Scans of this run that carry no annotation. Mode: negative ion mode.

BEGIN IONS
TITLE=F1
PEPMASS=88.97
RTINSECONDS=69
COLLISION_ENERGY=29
70.92 1
88.83 100
END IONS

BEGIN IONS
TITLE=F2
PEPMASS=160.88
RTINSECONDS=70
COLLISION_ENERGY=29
58.86 4
70.68 2
72.78 8
82.74 1
84.78 2
86.80 2
88.79 6
96.77 3
98.70 3
100.81 21
112.89 6
114.90 4
116.81 100
130.00 1
130.84 16
132.86 15
143.02 7
161.00 6
END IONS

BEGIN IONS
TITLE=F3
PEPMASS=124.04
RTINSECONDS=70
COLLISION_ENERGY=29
59.97 1
61.75 100
79.57 83
91.71 5
92.84 5
103.83 7
104.72 18
105.78 3
123.88 33
END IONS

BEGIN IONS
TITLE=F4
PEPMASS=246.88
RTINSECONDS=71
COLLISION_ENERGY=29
160.85 33
202.87 100
END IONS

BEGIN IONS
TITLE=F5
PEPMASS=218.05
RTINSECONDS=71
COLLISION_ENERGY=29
120.68 100
END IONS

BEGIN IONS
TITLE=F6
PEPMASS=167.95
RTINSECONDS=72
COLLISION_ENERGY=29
108.91 1
116.98 1
123.92 100
147.88 86
148.87 1
END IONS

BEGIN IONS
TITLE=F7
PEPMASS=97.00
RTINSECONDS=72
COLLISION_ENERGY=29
52.80 4
96.92 100
END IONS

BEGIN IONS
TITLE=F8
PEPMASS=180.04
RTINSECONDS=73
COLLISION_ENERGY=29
71.80 2
88.83 2
92.81 11
106.93 1
118.86 13
135.06 2
135.88 12
142.90 2
160.76 5
162.87 100
163.92 6
179.94 43
END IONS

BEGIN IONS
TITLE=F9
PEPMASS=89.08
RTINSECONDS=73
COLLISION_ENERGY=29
75.99 1
88.72 100
END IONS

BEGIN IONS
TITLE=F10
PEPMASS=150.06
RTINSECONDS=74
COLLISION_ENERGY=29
106.84 4
121.97 1
130.88 2
132.87 69
133.89 4
149.86 100
END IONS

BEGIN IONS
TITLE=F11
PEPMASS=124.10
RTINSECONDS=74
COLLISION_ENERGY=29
59.87 1
61.64 100
77.94 2
79.65 75
89.87 1
91.86 7
92.78 3
94.73 1
96.78 2
103.87 9
104.74 20
105.95 2
124.00 35
END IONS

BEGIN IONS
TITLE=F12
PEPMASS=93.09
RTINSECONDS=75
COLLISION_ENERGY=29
60.90 1
71.92 1
92.74 100
END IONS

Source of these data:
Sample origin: Nicotiana tabacum
Preparation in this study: Lyophilized leaf (6 mg) extracted in methanol with recovery standards on a MicroLab STAR system; split for LC and GC. LC-MS on Thermo LTQ in positive and negative ion modes.
Strain: White Burley
Material: leaf
Method: LC-MS negative ion mode, Thermo LTQ
Data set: M-CMV infected Nicotiana tabacum
Accession: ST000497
